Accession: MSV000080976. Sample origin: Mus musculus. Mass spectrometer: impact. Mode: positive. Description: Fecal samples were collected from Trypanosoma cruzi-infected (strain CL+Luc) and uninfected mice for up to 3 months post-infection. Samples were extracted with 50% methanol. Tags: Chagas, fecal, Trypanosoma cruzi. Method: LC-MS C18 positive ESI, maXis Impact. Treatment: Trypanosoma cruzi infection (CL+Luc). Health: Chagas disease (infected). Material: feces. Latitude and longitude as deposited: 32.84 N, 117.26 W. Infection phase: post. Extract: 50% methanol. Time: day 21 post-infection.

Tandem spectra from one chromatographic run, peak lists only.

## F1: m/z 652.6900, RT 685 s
117.0961:57 151.0940:29 233.1791:29 380.2529:47 381.2451:31 389.2508:38 393.2124:34 409.2734:56 431.2813:41 438.2942:43 438.7950:37 447.2996:44 467.3147:55 482.3248:42 489.3234:38 496.3330:48 498.3080:31 505.3342:47 511.8376:30 525.3562:76 525.8526:31 563.3694:37 575.3849:33 621.4193:32 625.3823:35 649.4371:36 652.6907:999

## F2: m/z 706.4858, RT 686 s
117.0947:37 157.1075:18 175.1365:29 186.1274:26 233.1781:16 313.2021:24 331.2119:19 351.2284:23 371.2432:23 380.2487:50 380.7514:16 389.2528:54 409.2696:69 409.7708:32 438.2903:79 438.7920:37 447.2938:73 448.2975:17 467.3112:75 467.8139:37 496.3321:59 496.8326:33 505.3358:63 525.3527:49 525.8549:29 554.3731:37 554.8749:18 563.3769:55 564.3798:18 583.3933:23 612.4164:17 621.4196:62 622.4227:25 679.4603:70 680.4611:26 706.4860:999

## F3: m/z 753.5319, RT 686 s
99.0840:450 117.0952:591 157.1262:460 175.1370:618 233.1784:379 361.2215:410 366.2366:383 380.2485:383 389.2516:515 395.2565:461 409.2684:452 419.2640:507 424.2772:515 438.2926:604 447.2949:499 453.2969:611 467.3092:468 482.3186:457 496.3383:460 505.3377:546 511.3367:497 535.3486:433 540.3591:459 554.3745:356 563.3740:373 569.3788:430 593.3866:431 679.4645:432 706.1530:519 706.4860:775 706.8216:536 709.4697:426 737.5037:591 750.5110:999 750.7568:503 751.0087:437

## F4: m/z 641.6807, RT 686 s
157.1290:35 371.2413:28 402.2594:29 403.2552:43 409.2693:44 438.2899:51 439.2960:27 460.3094:28 467.3073:67 482.3185:28 487.3331:36 489.3259:40 496.3275:42 504.3298:35 518.3422:30 518.8409:29 525.3521:41 547.3719:28 554.3761:30 554.8727:35 555.3663:26 563.3734:29 583.4020:41 641.6813:999

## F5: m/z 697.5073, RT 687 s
115.0791:295 117.0947:999 157.1062:312 157.1264:451 175.1363:534 226.9543:395 233.1785:302 313.2017:339 351.2258:310 371.2419:323 380.2500:491 380.7501:288 389.2520:771 409.2687:880 409.7694:321 438.2882:739 438.7906:296 447.2921:838 467.3119:837 467.8129:356 496.3324:619 496.8342:353 505.3356:647 525.3521:517 554.3715:433 563.3770:709 621.4206:649 678.4590:269 679.4604:491 681.2145:297 681.4590:253 694.9750:379 695.2303:783 695.4730:831 695.7279:578 695.9803:331

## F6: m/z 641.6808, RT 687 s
117.0940:40 133.0911:35 175.1367:30 177.1163:34 313.2024:36 349.1855:30 380.2502:34 389.2460:61 402.2584:28 409.2707:32 410.2722:28 431.2894:36 438.2877:40 447.2900:52 467.3079:71 467.8167:28 490.3259:27 496.3330:64 505.3243:36 525.3525:59 525.8531:46 540.3563:30 554.3809:44 554.8691:41 563.3734:37 581.3483:32 583.8936:46 605.4149:29 621.4142:31 639.4011:42 641.6830:999

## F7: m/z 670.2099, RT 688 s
99.0875:54 117.0956:85 226.9542:133 233.1794:54 351.2277:72 371.2482:60 402.2617:76 409.2700:109 438.2935:73 438.7968:52 446.2872:62 467.3072:56 475.3160:65 496.3315:65 496.8407:54 504.3324:81 504.8360:54 511.3392:55 525.3519:72 554.8781:55 562.3680:56 583.3915:60 612.4075:57 621.4180:52 652.6880:55 666.4553:100 666.7105:172 666.7880:52 666.9506:379 667.1174:88 667.2021:660 667.4496:451 667.7015:241 667.7881:61 667.9472:105 670.2089:999

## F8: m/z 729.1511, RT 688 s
115.0792:28 117.0953:37 157.1253:29 175.1378:27 389.2490:26 402.2620:27 409.2727:38 438.2938:36 447.2962:33 467.3121:32 489.3247:33 496.3347:26 505.3244:31 554.8801:26 563.3676:34 621.4029:27 706.1542:965 706.4880:999 706.8234:679 707.1565:360 707.4900:176 707.8235:51 710.9792:28 711.2258:33 711.4840:38 711.7277:27 725.1608:38 725.4977:470 725.7463:41 725.8344:549 725.9827:39 726.1702:432 726.5035:189 726.8404:97 727.1744:32 727.4742:118

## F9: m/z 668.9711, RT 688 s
87.0494:153 117.0946:80 158.9656:71 226.9543:202 374.2344:72 389.2531:70 405.2497:94 446.2820:90 447.2923:92 460.3082:70 467.3117:105 496.3330:99 504.3295:86 504.8324:72 525.3533:72 533.3491:113 540.3568:85 554.3804:117 562.8775:73 577.3831:75 583.3996:78 612.4177:85 652.4434:92 652.6870:117 665.9579:573 666.2103:719 666.4601:713 666.7109:419 666.9518:872 667.1113:129 667.2005:999 667.4485:806

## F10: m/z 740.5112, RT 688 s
117.0956:62 175.1373:46 186.1281:33 373.2413:30 375.2398:33 380.2487:31 389.2545:46 402.2620:49 409.2713:63 431.2847:56 433.2821:33 438.2919:87 438.7932:34 447.2943:60 460.3038:60 460.8073:37 467.3170:36 467.8127:33 489.3232:39 489.8255:34 491.3220:39 496.3341:55 505.3360:44 518.3452:45 547.3684:51 554.3772:30 563.3819:37 621.4206:58 679.4608:42 720.8259:98 721.1647:135 721.4949:82 723.4901:37 736.9937:34 737.5029:59 740.5110:999

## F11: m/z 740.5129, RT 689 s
117.0952:55 157.1264:31 351.2310:29 389.2530:42 402.2639:50 409.2728:57 409.7744:30 431.2828:45 433.2832:29 438.2924:78 447.2969:63 460.3053:47 467.3141:54 467.8166:31 489.3269:49 489.8280:28 491.3178:31 496.3349:63 505.3360:32 518.3462:44 525.3564:36 525.8540:25 547.3690:37 549.3618:31 554.3756:34 563.3837:31 621.4260:34 665.4472:33 679.4634:51 720.8314:52 721.1661:62 721.4991:56 723.4926:33 737.5059:64 738.5066:26 740.5132:999

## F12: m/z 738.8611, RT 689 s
117.0953:457 175.1373:352 233.1796:224 380.2442:205 389.2523:253 402.2643:213 409.2717:478 431.2812:288 433.2795:214 438.2911:278 447.2981:329 460.3066:290 467.3152:290 467.8142:290 489.3278:321 491.3214:232 496.3328:214 505.3369:202 518.3499:276 525.3600:233 547.3676:235 549.3616:197 554.3758:198 563.3813:237 607.4064:209 621.4218:317 665.4456:212 679.4626:271 720.8300:408 721.1668:343 723.4984:277 735.5010:695 735.8420:999 736.1731:745 736.5030:601 736.7452:254

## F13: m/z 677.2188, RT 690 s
117.0954:607 133.0909:392 175.1394:539 313.2006:414 409.2667:541 410.2625:579 438.2911:428 439.2857:491 447.2912:574 467.3144:683 482.3178:392 496.3331:460 496.8389:428 497.3254:579 525.8594:460 526.3508:390 533.3526:455 554.3763:516 555.3674:627 563.3763:410 642.4384:432 659.4552:395 674.4556:741 674.7009:916 674.9562:804 675.4611:686 677.2165:999

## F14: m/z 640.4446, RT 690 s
87.0493:463 133.0885:693 389.2485:999 409.2702:943 429.2862:467 438.2888:684 447.2990:425 461.2923:863 467.3088:646 467.8069:442 487.3329:476 489.3208:438 489.8237:497 496.3312:493 504.3272:548 505.3306:765 505.8203:434 525.3511:416 555.3755:523 563.3792:569 576.9069:446 592.3776:412 605.4175:502 621.4186:765 622.4349:429

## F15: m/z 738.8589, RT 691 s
99.0839:379 115.0802:448 117.0953:999 157.1261:488 175.1370:655 233.1796:567 375.2386:360 380.2497:482 389.2544:391 402.2605:466 409.2718:509 431.2838:576 433.2829:543 438.2898:688 447.2944:726 460.3051:658 467.3165:579 489.3234:583 491.3240:472 496.3321:606 505.3384:431 518.3455:416 549.3608:395 563.3793:374 576.3868:371 607.4064:517 621.4236:454 665.4403:381 679.4630:565 720.8346:405 723.4900:437 735.5037:849 735.8379:989 736.1769:644 736.5055:800 736.7426:551

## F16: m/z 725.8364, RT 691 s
87.0485:61 117.0948:68 175.1382:54 186.1266:51 313.2028:37 371.2468:39 380.2528:86 389.2525:88 409.2712:109 409.7688:50 438.2917:95 438.7906:48 447.2962:100 467.3143:112 467.8162:60 496.3357:83 496.8360:49 505.3402:77 525.3530:78 525.8559:41 554.3737:52 554.8760:45 563.3763:50 583.3959:39 621.4205:73 679.4656:67 680.4672:39 706.1551:487 706.4887:478 706.8214:274 707.1602:102 707.4912:75 722.1678:95 722.4931:84 725.8357:999

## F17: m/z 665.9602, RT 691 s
117.0948:388 158.9708:204 175.1373:255 226.9561:282 380.2458:208 389.2526:223 405.2518:202 409.2718:271 438.2949:293 446.2936:280 447.2950:234 467.3129:302 467.8149:205 475.3112:203 496.3364:309 496.8352:263 504.3320:288 525.3535:412 533.3489:229 554.3754:241 562.3682:202 583.8990:202 612.4139:253 663.4453:681 663.6973:999 663.9465:859 664.2000:357 664.4435:236 665.9584:939

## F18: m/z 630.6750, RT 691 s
90.9831:47 117.0951:37 158.9675:68 175.1395:38 226.9540:163 305.1598:33 313.2024:33 351.2252:30 363.2007:29 409.2725:87 425.2704:30 433.2796:49 438.2921:49 447.2979:56 460.3062:51 467.3049:37 496.3393:38 512.3248:30 512.8355:36 525.3584:64 541.3593:40 554.3779:108 605.4172:30 606.4044:31 607.4023:37 628.4122:28 630.6761:999

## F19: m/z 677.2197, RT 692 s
117.0961:454 157.1263:341 175.1354:363 410.2657:344 438.2936:622 439.2847:356 447.2903:413 453.3015:337 468.3044:290 475.3098:362 496.3342:322 505.3362:285 533.3478:426 554.3766:380 555.3685:301 562.3661:316 583.3938:329 583.8993:314 613.3992:316 621.4186:362 674.4496:435 674.7031:703 674.9577:734 675.2137:343 675.4516:688 677.2164:999

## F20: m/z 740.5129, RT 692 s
99.0841:28 117.0958:51 175.1375:39 186.1288:25 373.2419:25 375.2377:29 380.2513:37 389.2547:34 402.2637:37 409.2699:39 431.2822:44 433.2821:34 438.2918:49 447.2963:45 460.3054:54 467.3141:44 467.8138:25 489.3236:57 489.8282:25 491.3222:32 496.3341:47 505.3394:30 518.3479:39 518.8467:24 525.3524:38 525.8560:25 547.3665:26 549.3621:30 563.3770:31 607.4069:28 621.4182:38 665.4501:27 679.4628:41 723.4892:43 737.5037:54 740.5126:999

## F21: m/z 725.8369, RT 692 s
99.0849:28 117.0953:68 175.1362:32 186.1281:35 233.1787:35 313.2007:31 331.2123:33 351.2256:35 380.2508:70 389.2522:64 409.2712:92 409.7716:35 438.2916:91 438.7933:46 447.2960:87 467.3115:71 467.8144:46 496.3338:72 496.8346:42 505.3372:69 525.3558:63 525.8571:37 554.3788:38 563.3776:60 621.4212:61 679.4658:59 706.1553:193 706.4881:173 706.7335:28 706.8228:107 707.1609:52 722.1686:29 722.4911:27 725.8373:999

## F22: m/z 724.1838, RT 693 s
87.0492:93 117.0959:129 157.1078:56 157.1277:60 175.1377:114 186.1283:87 233.1792:58 380.2508:115 389.2530:139 409.2707:160 409.7725:76 438.2937:166 438.7927:65 447.2974:135 467.3131:156 467.8166:94 496.3353:159 496.8370:96 505.3372:127 525.3541:101 525.8582:65 554.3746:97 563.3813:138 621.4176:111 679.4628:146 706.1567:230 706.4882:287 706.8217:154 720.8301:672 721.1639:999 721.4991:620 721.8322:339 722.1719:121 722.4933:117

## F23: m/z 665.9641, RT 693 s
117.0957:234 157.1256:193 175.1383:159 226.9557:459 233.1793:161 380.2503:201 389.2580:191 405.2505:188 409.2711:197 438.2934:245 446.2905:188 447.2963:216 467.3142:209 467.8156:156 475.3138:235 496.3322:371 496.8355:192 505.3335:168 525.3553:233 526.3507:165 533.3535:178 554.3778:280 554.8785:202 563.3839:162 583.3976:308 621.4201:180 663.4479:457 663.6995:542 663.9474:419 664.2005:179 665.9604:999

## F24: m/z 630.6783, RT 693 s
90.9790:30 117.0953:46 158.9669:77 186.1275:30 226.9549:145 380.7526:43 396.2518:36 402.2621:34 409.2704:55 438.2942:63 447.3015:33 460.3061:59 467.3121:62 483.3168:33 496.3345:56 496.8301:33 525.3583:41 525.8553:35 549.3591:35 554.3771:42 563.3776:30 576.3967:32 583.3983:31 583.9066:54 585.3999:31 621.4124:30 628.7439:39 630.6767:999

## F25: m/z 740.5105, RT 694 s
99.0849:30 117.0953:54 175.1370:26 186.1288:27 373.2414:31 375.2386:33 380.2505:24 389.2546:38 402.2629:37 409.2685:44 431.2836:62 433.2805:35 438.2898:42 438.7927:27 447.2960:42 460.3025:53 460.8068:29 467.3122:42 467.8112:27 489.3240:60 489.8284:33 491.3199:30 496.3347:37 505.3366:37 518.3469:44 518.8484:29 525.3554:38 547.3657:35 563.3785:29 607.4028:23 621.4199:30 665.4469:33 679.4602:38 723.4903:40 737.5046:49 740.5115:999

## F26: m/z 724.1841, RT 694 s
87.0484:106 115.0792:114 117.0953:241 175.1376:184 186.1293:146 233.1780:196 313.2025:156 380.2505:185 389.2528:239 409.2691:342 409.7710:149 438.2916:351 438.7928:127 447.2968:420 467.3137:354 467.8137:138 496.3319:246 496.8359:173 505.3387:289 525.3547:217 554.3762:141 563.3795:268 583.3959:128 621.4214:292 679.4616:310 680.4647:106 706.1537:269 706.4881:293 706.8210:130 720.8287:604 721.1639:999 721.4985:709 721.8323:320 722.1671:132 722.4915:108

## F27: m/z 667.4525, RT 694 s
117.0957:89 133.0898:62 226.9552:100 409.2671:73 417.2729:91 424.2775:57 438.2921:89 438.7940:61 446.2864:61 447.2951:79 467.3085:70 475.3099:83 496.3328:128 505.3400:79 511.3340:75 519.3401:61 525.3532:125 525.8515:63 533.3469:80 554.3771:78 554.8765:62 562.3706:60 583.3904:77 591.3937:58 612.4154:71 621.4161:61 667.4510:999

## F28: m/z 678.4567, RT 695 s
99.0851:52 117.0945:103 133.0928:62 157.1272:59 380.2462:52 381.2437:51 410.2671:55 431.2820:64 438.2934:99 447.2953:53 467.3165:73 468.3012:51 489.3230:69 496.3338:123 505.3352:91 525.3478:92 526.3511:59 569.3811:54 583.3934:63 584.3876:66 607.3993:58 612.4197:74 612.9215:72 641.4423:52 659.4515:60 669.4111:58 675.4547:91 675.9555:68 676.4601:68 678.4567:999

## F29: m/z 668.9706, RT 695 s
117.0950:33 175.1375:27 226.9533:66 389.2499:31 395.2545:28 417.2710:30 431.2828:35 447.2937:27 460.3065:33 467.3122:30 475.3102:32 489.3276:28 496.3389:42 496.8372:33 504.3290:33 505.3347:31 511.3350:34 525.3561:57 533.3547:45 554.3785:28 583.3985:32 665.4424:29 665.9597:176 666.2090:325 666.4609:287 666.7119:176 666.9501:682 667.1190:57 667.2001:999 667.4512:819

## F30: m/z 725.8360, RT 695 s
87.0485:21 99.0847:23 117.0956:47 157.1254:24 175.1370:38 186.1279:30 233.1778:29 313.2025:35 351.2301:30 380.2492:60 389.2535:57 409.2714:76 409.7715:35 429.2870:22 438.2914:93 438.7923:39 447.2946:75 467.3118:83 467.8117:34 496.3341:71 496.8353:31 505.3379:60 525.3543:61 525.8561:42 554.3725:41 554.8793:31 563.3765:52 583.3960:30 621.4206:54 622.4280:21 679.4622:66 680.4623:22 706.1564:38 706.4902:53 706.8215:26 725.8359:999

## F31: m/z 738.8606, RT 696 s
117.0959:959 157.1251:619 175.1365:834 186.1283:607 373.2410:645 389.2541:616 402.2592:722 409.2702:875 431.2804:864 433.2812:653 438.2926:970 447.2950:883 460.3027:745 460.8026:466 467.3140:925 467.8140:468 489.3248:999 491.3231:632 496.3335:914 496.8355:512 505.3359:772 518.3488:697 518.8497:607 525.3529:744 547.3662:632 547.8728:510 549.3631:569 563.3798:707 607.4051:652 621.4230:774 665.4482:835 679.4643:885 723.4881:734 736.7438:841 736.9972:785 737.2439:611

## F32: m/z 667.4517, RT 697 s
117.0957:65 226.9556:50 380.2485:48 388.2490:74 389.2507:57 409.2723:90 417.2726:47 431.2853:43 438.2899:80 446.2886:52 447.2929:62 467.3099:75 468.3037:40 482.3159:43 489.3251:49 496.3360:94 496.8413:52 504.3271:68 505.3281:58 525.3513:56 525.8550:46 533.3501:45 554.3738:85 554.8816:43 562.3717:46 569.3790:44 583.3995:61 591.3866:49 667.4509:999

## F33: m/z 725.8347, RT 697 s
99.0845:18 117.0952:50 175.1369:40 186.1277:22 233.1780:18 313.2016:29 331.2128:19 351.2286:19 371.2444:24 380.2487:51 380.7502:24 389.2545:52 409.2708:70 409.7705:37 438.2911:79 438.7936:44 447.2937:79 467.3113:94 467.8143:39 496.3318:76 496.8344:33 505.3367:67 525.3537:57 525.8551:31 554.3763:47 554.8766:29 563.3773:53 583.3945:28 583.8966:19 621.4201:55 622.4266:19 679.4624:68 680.4636:27 706.1531:19 706.4870:27 725.8351:999

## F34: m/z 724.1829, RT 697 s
117.0948:612 157.1265:258 175.1365:472 186.1272:313 233.1781:321 313.2012:308 331.2121:263 351.2299:283 371.2436:314 380.2490:430 380.7493:290 389.2518:703 409.2711:877 409.7716:336 438.2914:999 438.7933:378 447.2952:983 448.2995:254 467.3104:993 467.8148:394 496.3322:763 496.8332:423 505.3363:690 525.3529:727 525.8550:405 554.3742:576 554.8760:300 563.3774:719 583.3974:269 621.4200:762 679.4617:833 680.4664:321 706.4821:275 720.8296:338 721.1613:573 721.4968:406

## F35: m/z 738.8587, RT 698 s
99.0844:516 117.0951:953 157.1265:462 175.1378:697 186.1275:424 233.1789:506 375.2405:460 380.2509:509 389.2517:580 402.2628:639 409.2691:578 431.2813:718 433.2787:674 438.2899:738 447.2956:807 460.3028:684 460.8066:472 467.3116:834 467.8133:424 489.3253:999 491.3213:457 496.3335:572 505.3352:692 518.3450:645 525.3535:537 549.3614:489 563.3781:612 607.4053:546 621.4185:508 665.4479:719 679.4612:675 723.4889:724 736.4935:661 736.7421:525 736.9938:439 737.2497:452

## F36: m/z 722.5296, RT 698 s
99.0853:237 117.0952:557 157.1083:297 157.1259:219 175.1364:547 186.1270:441 215.1481:206 233.1776:326 313.2008:334 351.2274:321 371.2426:363 380.2491:595 380.7507:227 389.2530:655 409.2697:984 409.7723:401 438.2910:992 438.7912:435 447.2953:838 467.3120:999 467.8146:565 496.3322:863 496.8344:519 505.3361:790 525.3528:795 525.8560:397 554.3736:545 554.8751:289 563.3775:688 583.3948:420 583.9003:216 612.4147:249 621.4201:759 622.4235:223 679.4604:918 720.8284:385

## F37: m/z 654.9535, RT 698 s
175.1356:486 381.2440:384 389.2489:386 395.2550:513 402.2565:420 424.2791:772 438.7891:384 453.2927:531 453.7928:390 467.3103:688 475.3075:413 477.3076:384 482.3163:608 489.3253:418 496.3318:756 505.3386:381 511.3354:888 518.3535:468 525.3505:736 533.8536:381 540.3593:879 554.3685:819 563.3707:554 569.3761:429 598.4002:490 621.4202:422 651.4310:443 652.4402:919 652.6860:999 652.9377:915

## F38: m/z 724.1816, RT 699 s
99.0847:280 117.0944:718 157.1075:263 157.1251:236 175.1361:506 186.1279:363 233.1776:406 313.2014:309 331.2121:231 351.2278:357 371.2423:394 380.2481:740 389.2526:754 409.2696:879 409.7709:412 438.2895:924 438.7912:544 447.2939:999 467.3102:973 467.8130:502 496.3323:930 496.8336:471 505.3353:791 525.3526:695 525.8541:399 554.3719:466 554.8749:301 563.3772:745 583.3932:287 612.4149:282 621.4191:803 622.4224:246 679.4605:924 680.4627:302 721.1611:337 721.4945:268

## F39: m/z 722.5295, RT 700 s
117.0947:561 157.1073:191 157.1250:226 175.1368:446 186.1274:266 233.1778:251 313.2010:260 331.2131:185 351.2271:311 371.2429:273 380.2486:504 380.7515:258 389.2532:603 409.2703:799 409.7707:357 438.2901:999 438.7928:400 447.2936:805 448.2986:176 467.3113:880 467.8135:408 496.3317:736 496.8326:380 505.3367:566 525.3521:646 525.8552:456 554.3756:498 554.8755:270 563.3785:599 583.3940:327 583.8961:174 612.4140:180 621.4190:644 622.4231:172 679.4597:675 680.4626:223

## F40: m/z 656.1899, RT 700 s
117.0939:48 313.2007:31 380.2429:41 395.2501:41 403.2536:29 409.2681:50 419.2669:31 424.2773:38 438.2890:68 446.2862:44 447.2975:31 467.3057:67 475.3050:43 482.3164:30 489.3271:41 496.3325:47 497.3286:29 511.3390:57 512.3325:29 518.3400:36 525.3530:67 525.8542:30 540.3602:51 547.3619:38 554.3765:57 555.3687:32 569.3817:32 576.3852:30 583.3910:46 652.9401:41 656.1910:999
